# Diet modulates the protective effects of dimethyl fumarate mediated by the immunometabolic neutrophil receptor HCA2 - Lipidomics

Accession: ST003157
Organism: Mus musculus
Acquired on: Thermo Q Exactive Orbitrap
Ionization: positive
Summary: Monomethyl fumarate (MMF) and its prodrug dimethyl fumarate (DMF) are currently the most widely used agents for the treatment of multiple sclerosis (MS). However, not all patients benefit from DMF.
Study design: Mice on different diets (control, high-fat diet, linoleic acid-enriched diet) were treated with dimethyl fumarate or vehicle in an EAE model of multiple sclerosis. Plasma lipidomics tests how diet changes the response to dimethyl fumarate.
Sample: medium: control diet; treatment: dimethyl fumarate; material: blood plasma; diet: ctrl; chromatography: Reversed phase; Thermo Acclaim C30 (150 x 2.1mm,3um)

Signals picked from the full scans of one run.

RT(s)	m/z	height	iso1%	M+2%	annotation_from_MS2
544	758.4970	5.9e7	47	11
544	758.6261	4.1e7	40	-
544	2273.6877	2.5e7	190	-
544	1895.4133	2.2e7	-	-
544	758.6611	2.0e7	43	-
544	1906.9039	1.4e7	136	-
547	758.5688	8.0e9	47	12	PC 34:2, C42H80NO8P [M+H]+
547	1516.1296	1.9e9	94	47
547	1543.5887	5.2e7	72	16
547	2296.1703	1.9e7	213	-
547	2295.6731	1.5e7	-	-
547	1556.0927	1.3e7	115	-
547	1517.3350	1.2e7	-	-
547	1516.9303	1.2e7	-	-
547	1922.8762	1.1e7	-	-
547	1916.8942	1.0e7	262	-
550	780.5492	1.2e8	47	-	C42H80NO8P [M+Na]+
550	1538.1093	4.5e7	117	-
550	1538.6093	2.1e7	256	-
550	2321.6844	1.2e7	150	-
550	2308.6789	1.2e7	152	-
550	1548.1356	9.9e6	104	-
554	1542.1431	5.0e8	93	47
554	1568.1576	1.2e8	83	43
554	834.5983	6.9e7	56	-	C48H84NO8P [M+H]+
554	790.5709	3.0e7	51	-	PC O-38:7, C46H80NO7P [M+H]+
554	1551.1157	1.6e7	180	-
554	784.5075	1.4e7	-	-
554	1540.6226	1.2e7	49	-
554	1498.0825	1.2e7	99	49
554	1929.8932	1.0e7	180	-
554	1172.3381	1.0e7	116	-
558	784.5830	2.3e9	49	13
558	832.5833	2.2e7	53	-	PC 40:7, C48H82NO8P [M+H]+
558	740.5222	2.2e7	44	-	C41H75NO8P+
558	1564.6271	1.8e7	71	-
558	1956.9160	1.4e7	-	-
558	1957.4176	1.1e7	-	-
558	2348.7035	9.7e6	-	-
558	599.5015	9.7e6	40	-
